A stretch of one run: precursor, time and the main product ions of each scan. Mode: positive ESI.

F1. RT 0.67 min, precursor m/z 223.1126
MZ	relative abundance
119.073	9
120.078	9
143.070	4
158.097	17
176.107	100
177.110	16
223.116	7

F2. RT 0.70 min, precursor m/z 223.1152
MZ	relative abundance
118.064	4
119.072	10
120.079	9
130.063	4
143.071	3
158.096	16
176.107	100
177.109	15

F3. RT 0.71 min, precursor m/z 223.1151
MZ	relative abundance
119.072	11
120.081	4
158.097	20
176.107	100
177.110	17
223.115	6

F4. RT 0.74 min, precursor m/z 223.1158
MZ	relative abundance
118.064	4
119.072	10
143.072	4
158.097	13
159.101	3
176.107	100
177.110	13
223.116	3

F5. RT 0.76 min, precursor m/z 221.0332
MZ	relative abundance
117.058	3
118.066	4
119.074	14
147.082	4
158.096	18
176.108	100
177.110	3

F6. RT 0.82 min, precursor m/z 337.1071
MZ	relative abundance
81.071	4
84.082	5
87.053	5
101.037	4
145.065	6
159.074	4
164.118	4
192.102	29
193.105	12
212.877	6
229.066	5
237.112	6
250.946	6
264.046	7
280.056	4
288.964	5
297.072	5
318.119	5
331.215	5
334.155	4
335.167	5
337.105	100

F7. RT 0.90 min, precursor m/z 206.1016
MZ	relative abundance
118.064	12
132.081	4
143.072	4
144.079	12
146.060	36
159.093	5
170.061	4
188.071	100
189.073	12

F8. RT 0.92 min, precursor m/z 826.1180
MZ	relative abundance
146.058	5
168.063	3
188.071	14
203.049	6
205.098	28
226.983	5
289.947	4
333.949	3
351.954	3
393.436	3
406.133	3
477.952	4
516.484	4
520.573	4
622.027	100
622.943	6
623.022	9
624.038	7
644.000	10
727.595	4
741.006	4
787.126	4

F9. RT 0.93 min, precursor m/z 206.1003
MZ	relative abundance
118.065	6
132.080	4
144.081	9
146.060	27
147.064	3
159.092	6
188.071	100
189.074	17

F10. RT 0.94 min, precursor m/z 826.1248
MZ	relative abundance
139.062	3
146.060	11
188.069	25
203.053	6
205.099	23
206.099	6
347.997	3
351.958	4
412.978	3
455.994	6
475.987	3
478.002	5
484.893	4
523.195	5
540.005	5
622.029	100
623.032	13
624.030	6
644.007	6
654.604	4
733.191	3
775.661	3

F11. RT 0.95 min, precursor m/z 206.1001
MZ	relative abundance
118.064	8
132.081	3
143.073	4
144.081	8
146.059	29
159.091	5
170.061	3
188.070	100
189.073	12

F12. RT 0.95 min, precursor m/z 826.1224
MZ	relative abundance
146.059	9
183.957	3
188.068	17
189.081	4
203.053	4
205.098	20
206.098	5
289.940	6
351.965	4
439.771	4
475.537	4
479.901	4
540.006	11
541.011	4
558.015	4
564.179	4
621.975	11
622.029	100
623.030	22
644.009	8
653.783	3
704.292	3

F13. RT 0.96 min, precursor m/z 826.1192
MZ	relative abundance
159.093	3
188.072	31
203.056	8
203.987	3
205.070	8
205.097	30
206.072	6
227.929	3
372.952	4
406.137	6
475.997	4
485.259	3
487.240	3
539.976	3
540.026	5
555.557	4
558.019	4
621.755	4
622.033	100
623.039	19
671.843	4

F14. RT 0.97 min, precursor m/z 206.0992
MZ	relative abundance
118.064	10
132.081	6
143.073	3
144.080	11
146.060	41
147.064	3
159.092	8
170.061	5
188.070	100
189.075	15

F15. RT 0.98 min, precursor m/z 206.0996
MZ	relative abundance
118.064	12
132.079	6
143.072	5
144.080	13
146.060	42
159.092	12
188.070	100
189.074	13

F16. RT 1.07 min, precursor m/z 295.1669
MZ	relative abundance
86.095	76
97.028	10
119.034	7
123.036	8
136.062	100
137.080	6
146.017	9
166.074	6
176.111	11
183.061	7
214.933	9
216.014	7
222.075	6
224.040	8
230.047	6
231.900	10
234.950	7
238.119	8
239.866	7
240.813	12
241.031	6
271.048	7

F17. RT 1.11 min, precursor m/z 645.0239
MZ	relative abundance
144.066	38
210.907	32
252.142	51
275.042	28
359.318	35
386.152	27
389.115	42
404.366	30
430.467	29
432.126	41
455.032	35
458.202	30
460.732	27
493.946	28
506.410	27
517.031	48
531.580	27
555.884	34
565.973	27
568.511	42
592.926	28
645.029	100

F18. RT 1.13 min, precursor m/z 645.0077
MZ	relative abundance
225.969	27
249.121	21
263.018	31
306.879	20
318.958	25
339.230	26
351.180	20
388.060	37
422.200	23
441.824	49
445.968	24
476.225	31
512.467	27
523.459	21
533.970	20
534.492	26
567.063	26
569.473	24
574.008	20
606.969	20
622.026	28
645.016	100

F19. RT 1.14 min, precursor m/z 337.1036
MZ	relative abundance
120.079	7
127.043	5
130.061	2
131.072	3
135.069	2
155.087	3
158.994	3
176.082	4
186.073	4
187.147	2
189.025	3
189.078	4
192.100	12
193.103	3
217.072	3
223.102	4
293.157	2
308.944	4
310.924	3
321.041	3
331.215	3
337.104	100

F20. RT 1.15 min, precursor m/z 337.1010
MZ	relative abundance
126.055	3
135.068	2
166.088	2
174.093	2
182.080	3
188.040	2
192.101	6
193.100	4
201.096	3
222.112	3
246.922	3
249.999	4
270.890	2
281.149	3
294.968	3
313.222	3
317.136	3
331.223	4
333.042	3
335.033	3
335.226	6
337.105	100

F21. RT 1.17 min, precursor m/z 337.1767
MZ	relative abundance
86.094	11
135.064	21
151.151	19
159.003	13
159.065	14
178.124	12
192.100	100
193.101	18
205.049	12
219.033	12
219.141	14
229.111	18
229.970	11
273.088	11
277.224	20
293.023	17
298.907	16
299.942	21
311.181	14
325.094	18
331.177	12
337.174	45

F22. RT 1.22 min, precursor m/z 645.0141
MZ	relative abundance
145.094	24
199.110	24
223.115	20
278.961	30
322.225	22
371.080	20
395.674	19
400.318	19
452.797	24
470.139	19
487.942	19
489.753	30
495.468	22
501.200	20
504.753	30
519.285	26
541.941	25
543.938	20
546.049	18
591.428	24
617.462	24
645.014	100

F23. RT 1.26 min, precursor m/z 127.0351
MZ	relative abundance
84.959	100
86.953	22
86.991	29
97.023	31
98.984	25
102.967	26
110.058	26
116.971	23
120.982	23

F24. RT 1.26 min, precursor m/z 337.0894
MZ	relative abundance
109.063	24
135.071	20
150.900	30
175.031	13
177.158	13
182.084	15
192.102	100
192.998	14
211.045	22
232.940	24
235.113	14
236.896	14
237.027	14
242.932	10
245.933	21
265.026	20
310.956	18
316.658	15
330.057	23
334.970	14
334.997	15

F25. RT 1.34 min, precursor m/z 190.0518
MZ	relative abundance
84.958	27
88.037	24
100.020	44
116.048	66
143.127	27
143.996	24
144.043	21
162.051	100
162.087	21
166.024	24
167.958	21
167.981	19
181.951	23

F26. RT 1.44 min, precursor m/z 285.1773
MZ	relative abundance
84.080	12
84.965	10
117.090	6
119.058	7
128.103	10
141.106	6
142.122	100
143.128	14
167.165	6
175.150	8
192.067	6
199.061	11
208.008	6
218.003	5
232.942	5
235.010	7
237.016	9
238.021	5
242.966	7
256.021	6
273.019	6
285.176	25

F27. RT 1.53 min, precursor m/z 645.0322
MZ	relative abundance
187.082	64
224.026	83
297.874	74
319.927	67
340.001	62
384.810	62
394.977	69
400.088	57
418.923	62
419.864	64
422.845	60
436.026	57
440.028	62
465.233	83
468.857	71
527.918	67
529.021	60
572.765	64
579.855	100
606.895	64
623.048	60
641.516	69

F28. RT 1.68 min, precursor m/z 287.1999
MZ	relative abundance
98.057	3
100.072	6
104.042	4
116.062	4
118.943	3
133.971	4
139.007	5
140.990	4
142.122	100
143.126	19
150.998	4
156.921	4
169.026	4
199.029	4
209.967	4
215.143	3
239.138	5
242.076	4
247.014	4
253.150	3
285.184	11
287.196	19

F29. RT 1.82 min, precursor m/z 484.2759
MZ	relative abundance
84.044	10
141.102	11
153.097	10
173.092	10
204.085	12
207.122	9
213.123	100
214.125	9
215.141	10
274.963	9
300.006	10
314.167	26
315.173	14
316.172	15
387.430	10
393.101	10
423.180	9
442.702	10
447.146	10
466.258	11
472.909	9
484.272	57

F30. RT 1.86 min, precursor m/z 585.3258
MZ	relative abundance
75.040	7
169.102	6
171.113	17
175.925	6
181.096	8
204.098	7
217.120	56
296.160	7
311.045	7
312.973	8
314.091	6
314.169	100
315.171	27
339.884	7
415.220	27
427.863	6
459.392	9
474.445	7
497.266	7
567.306	7
567.344	7
585.330	61

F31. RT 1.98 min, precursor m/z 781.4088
MZ	relative abundance
123.049	5
169.099	6
187.109	26
199.106	13
201.126	4
204.086	5
209.093	5
229.117	11
326.167	6
355.199	26
367.198	18
373.066	5
456.246	6
535.301	5
553.296	9
554.300	11
608.125	5
644.007	5
679.723	5
716.122	5
731.940	5
781.410	100

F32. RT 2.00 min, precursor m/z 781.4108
MZ	relative abundance
168.063	4
171.114	10
181.098	5
187.108	46
199.108	17
201.122	4
209.094	4
229.115	7
252.131	5
258.146	5
274.092	8
296.169	4
349.195	4
355.195	16
356.206	6
367.201	14
427.215	4
535.288	4
553.297	16
595.321	5
764.402	4
781.410	100

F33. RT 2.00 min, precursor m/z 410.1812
MZ	relative abundance
97.029	8
149.011	9
170.081	9
183.016	10
195.016	9
219.080	9
230.861	9
245.035	8
274.121	17
281.165	9
296.129	14
297.193	9
328.066	10
363.667	9
376.172	9
379.125	13
388.198	11
389.285	8
392.666	9
400.168	13
408.295	13
410.184	100

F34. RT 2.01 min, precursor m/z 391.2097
MZ	relative abundance
141.087	10
171.115	44
179.026	10
181.096	11
187.108	100
188.116	12
199.111	22
201.121	17
211.041	9
212.953	9
215.019	10
229.117	28
230.118	12
239.121	10
244.972	10
249.115	10
278.146	19
295.184	10
313.193	10
327.174	12
356.195	11
367.205	14

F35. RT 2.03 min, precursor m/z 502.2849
MZ	relative abundance
116.069	19
159.111	36
173.131	29
185.090	11
187.106	24
201.130	14
217.117	67
218.118	15
286.178	19
299.183	14
316.191	17
340.032	12
387.231	100
388.225	26
389.252	18
414.782	15
461.803	15
465.525	11
478.137	12
484.271	15
490.778	12
502.292	82

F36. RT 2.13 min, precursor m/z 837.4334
MZ	relative abundance
128.107	53
144.066	17
181.098	12
186.078	39
187.107	59
199.107	26
200.111	12
270.151	14
296.163	18
349.198	13
355.200	43
356.192	16
367.202	57
456.251	14
553.294	29
553.331	16
554.297	35
580.301	13
656.352	14
784.842	14
814.307	14
837.438	100

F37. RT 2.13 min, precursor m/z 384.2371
MZ	relative abundance
86.096	100
109.099	11
129.108	11
134.086	11
149.108	11
157.135	30
173.090	15
185.131	27
201.087	14
207.040	12
210.111	11
215.140	17
244.128	12
244.166	39
277.907	14
304.109	12
323.652	13
341.163	16
341.221	59
342.207	12
360.260	17
384.242	23

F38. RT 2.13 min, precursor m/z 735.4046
MZ	relative abundance
141.101	23
168.069	11
169.099	35
169.135	12
171.113	12
195.118	29
204.086	9
260.197	9
266.150	20
274.140	36
294.181	10
358.041	10
365.221	12
371.147	9
371.195	90
372.192	25
529.716	11
580.574	11
601.625	11
664.370	11
733.305	12
735.400	100

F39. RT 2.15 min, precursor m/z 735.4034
MZ	relative abundance
126.056	9
138.050	6
141.103	12
169.097	33
177.090	7
195.114	12
197.131	9
238.157	6
266.151	23
274.140	23
275.146	7
294.178	7
337.222	12
365.221	11
371.194	99
371.244	7
372.199	29
373.205	8
416.854	6
462.273	5
486.219	6
735.400	100

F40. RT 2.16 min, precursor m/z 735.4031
MZ	relative abundance
141.102	7
144.067	4
167.121	4
169.099	11
177.092	4
195.114	7
199.104	5
204.091	6
263.140	4
266.148	12
274.137	17
288.131	4
337.225	5
365.219	8
366.146	3
371.137	3
371.194	59
372.202	10
462.276	7
575.348	3
732.424	3
735.404	100

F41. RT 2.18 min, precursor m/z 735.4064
MZ	relative abundance
138.054	11
141.096	6
157.094	7
169.096	19
195.112	9
204.088	7
266.151	20
267.152	8
274.137	31
275.143	6
288.132	8
315.184	5
337.227	11
347.154	8
365.224	15
366.082	7
371.192	60
372.195	16
430.185	6
448.202	11
637.740	5
735.405	100

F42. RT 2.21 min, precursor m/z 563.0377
MZ	relative abundance
85.029	6
116.073	4
136.077	4
138.054	6
144.062	7
156.008	7
204.088	13
239.125	4
275.100	5
293.015	100
294.023	7
295.008	14
345.012	4
371.193	4
385.218	6
404.104	4
431.157	4
500.016	4
517.039	4
527.253	6
542.978	4
554.967	4

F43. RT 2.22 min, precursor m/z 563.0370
MZ	relative abundance
99.042	4
144.069	3
156.011	4
204.092	7
213.120	6
229.895	3
271.033	9
284.008	3
292.104	4
293.015	100
294.016	16
295.009	10
295.112	4
311.026	13
326.206	3
345.001	5
363.265	4
385.201	6
423.019	3
430.689	4
447.658	3
518.126	3

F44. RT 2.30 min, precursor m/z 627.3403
MZ	relative abundance
120.009	11
126.101	11
186.081	16
211.142	12
215.051	9
219.072	13
229.156	25
288.065	11
369.208	11
370.190	13
393.972	11
414.981	11
459.019	10
478.008	10
478.905	10
539.686	10
542.772	9
572.160	9
624.036	100
624.981	10
625.027	11
627.347	28

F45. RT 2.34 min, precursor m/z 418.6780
MZ	relative abundance
97.099	9
116.073	9
137.086	9
159.116	9
194.088	9
229.122	10
233.150	9
243.164	10
253.095	9
255.154	10
256.123	10
262.112	10
283.063	10
295.095	9
304.125	10
330.139	9
330.695	8
341.079	9
342.984	11
347.030	10
368.453	10
418.675	100

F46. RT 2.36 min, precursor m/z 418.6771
MZ	relative abundance
84.042	9
116.058	8
128.105	8
129.016	14
129.106	16
137.061	8
161.098	8
168.063	9
256.166	8
260.069	8
270.157	10
282.109	8
284.052	8
286.010	8
294.115	8
299.130	9
366.916	11
382.187	8
383.153	8
393.836	8
402.728	9
418.679	100

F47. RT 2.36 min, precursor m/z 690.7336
MZ	relative abundance
132.044	9
138.055	16
150.055	16
151.040	8
160.040	8
178.051	42
182.043	12
196.060	24
202.051	7
204.086	11
220.063	8
238.075	32
239.076	12
280.081	9
298.094	14
340.105	11
400.127	100
401.128	8
402.128	12
418.126	11
621.212	22
622.212	12

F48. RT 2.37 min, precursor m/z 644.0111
MZ	relative abundance
137.079	8
181.096	9
201.109	11
209.089	14
215.112	17
215.140	31
217.068	10
217.146	13
264.065	8
278.058	8
354.286	9
460.166	10
484.160	9
539.690	8
541.810	9
560.597	9
593.930	8
601.037	9
641.008	9
641.343	34
642.364	10
644.014	100

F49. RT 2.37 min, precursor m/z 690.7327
MZ	relative abundance
126.057	7
150.057	13
176.069	6
178.051	21
179.033	17
186.077	7
192.069	7
196.060	12
204.087	29
238.068	19
298.093	13
340.103	18
359.116	8
400.123	100
401.123	26
418.133	20
419.138	12
459.246	17
510.254	9
550.931	7
621.207	29
622.216	11

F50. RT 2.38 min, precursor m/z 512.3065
MZ	relative abundance
169.133	18
171.113	26
183.154	10
199.110	22
207.112	9
231.121	10
251.010	10
298.178	23
299.176	9
338.695	9
349.995	8
379.241	10
381.125	9
397.197	12
397.244	55
398.250	22
411.259	9
416.785	15
494.740	9
509.168	9
509.742	12
512.308	100

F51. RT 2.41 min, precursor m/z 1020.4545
MZ	relative abundance
204.100	8
213.123	85
226.074	10
238.083	11
270.146	12
271.114	9
301.122	12
371.186	13
384.168	10
402.172	12
434.918	8
441.185	10
605.276	13
644.269	10
665.107	8
671.313	14
733.237	8
768.735	9
874.396	26
875.416	15
918.695	8
1020.459	100

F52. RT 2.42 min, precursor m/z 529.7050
MZ	relative abundance
126.057	10
129.108	10
138.055	15
144.053	9
171.115	21
175.093	10
186.080	10
239.123	9
243.172	10
281.116	10
396.724	10
408.165	11
414.230	10
428.785	12
434.112	10
444.177	9
456.673	55
457.174	16
472.212	12
495.903	9
513.138	13
529.703	100

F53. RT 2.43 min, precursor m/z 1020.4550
MZ	relative abundance
138.052	8
155.086	8
204.086	11
213.123	48
214.128	6
270.144	13
273.129	11
301.131	22
367.149	8
371.191	11
372.183	6
384.165	11
402.177	6
459.205	12
609.215	5
671.310	17
672.321	6
839.046	5
874.386	20
875.403	14
941.033	6
1020.455	100

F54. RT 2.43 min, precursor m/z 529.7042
MZ	relative abundance
138.019	11
142.074	11
157.103	10
221.087	11
243.172	12
307.101	16
307.180	12
346.107	11
348.117	23
353.881	10
355.125	10
364.047	10
369.757	11
378.150	12
410.723	12
433.176	13
451.537	10
456.674	95
457.127	23
457.175	67
457.679	13
529.706	100

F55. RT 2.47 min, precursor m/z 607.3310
MZ	relative abundance
129.067	9
157.060	7
173.133	22
186.077	9
187.106	7
189.088	9
201.124	12
204.086	17
233.149	37
267.712	7
270.160	8
284.156	7
288.154	10
381.166	7
399.426	8
407.218	12
440.229	7
477.238	12
508.530	7
571.298	12
585.296	7
607.334	100

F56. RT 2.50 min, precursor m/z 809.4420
MZ	relative abundance
138.058	6
141.102	6
169.099	10
171.115	5
181.096	7
199.108	19
204.087	5
215.139	67
229.127	6
252.134	5
274.098	5
286.183	6
292.110	6
323.083	6
367.197	20
368.186	5
383.234	19
409.208	5
427.215	9
581.333	11
595.297	8
809.440	100

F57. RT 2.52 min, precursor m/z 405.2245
MZ	relative abundance
117.060	8
118.069	8
134.857	8
171.113	17
181.098	15
199.112	11
201.125	10
209.095	8
215.139	100
216.149	18
227.099	9
229.119	33
260.149	10
291.137	9
291.169	11
339.199	11
346.693	10
363.171	9
367.198	35
367.983	8
378.682	11
391.203	11

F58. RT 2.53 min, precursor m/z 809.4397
MZ	relative abundance
116.073	5
169.098	4
171.112	12
199.109	18
201.121	5
209.092	8
215.139	40
216.140	9
229.115	11
286.175	5
297.166	6
341.218	4
367.198	23
383.230	23
575.345	4
581.331	18
582.340	8
684.192	4
692.003	5
705.662	4
778.508	4
809.439	100

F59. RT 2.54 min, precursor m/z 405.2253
MZ	relative abundance
86.095	11
155.082	15
173.125	17
181.096	12
185.096	8
192.106	9
201.120	21
215.140	100
216.122	9
227.133	9
229.114	18
232.962	8
235.147	8
258.164	9
291.163	10
339.055	10
339.212	11
352.141	13
359.914	9
367.200	23
377.018	9
382.688	11

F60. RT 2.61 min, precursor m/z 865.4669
MZ	relative abundance
171.111	20
199.104	10
204.086	27
215.142	37
218.150	9
250.124	11
274.086	14
285.138	24
367.142	15
367.200	26
383.229	34
504.182	9
578.866	10
581.330	16
652.352	10
653.360	9
742.711	10
770.326	9
806.784	11
820.331	10
856.461	10
865.466	100

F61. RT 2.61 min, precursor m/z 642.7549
MZ	relative abundance
75.041	29
138.054	25
155.082	27
163.064	27
213.124	100
298.076	25
298.131	26
302.106	25
314.176	42
323.112	28
443.167	30
461.843	26
468.676	26
481.093	34
510.213	42
543.571	31
544.739	25
569.716	60
603.036	25
623.978	27
640.998	30
642.747	78

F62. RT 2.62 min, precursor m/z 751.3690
MZ	relative abundance
126.054	17
138.054	55
145.068	5
168.068	23
181.095	8
186.078	19
198.133	6
204.086	65
205.087	5
227.181	6
228.134	6
366.140	100
367.140	11
545.294	15
546.294	8
589.310	9
649.765	5
670.351	12
670.842	6
747.841	11
748.905	5
751.363	11

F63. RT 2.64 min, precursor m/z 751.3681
MZ	relative abundance
91.038	7
126.059	7
138.055	27
139.059	6
144.066	13
168.067	32
169.067	11
181.099	12
186.075	10
199.112	6
204.086	40
294.182	8
366.140	100
367.140	10
426.238	10
545.294	30
546.297	9
670.339	9
670.850	8
731.271	6
748.331	7
751.361	12

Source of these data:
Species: Homo sapiens
MS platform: impact
Material: feces
Method: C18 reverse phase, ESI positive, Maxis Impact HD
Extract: ethanol-water (9:1)
Time: day 2
Clinical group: healthy
Study: Malawi Legume Study
Tags: Stool, metabolomics
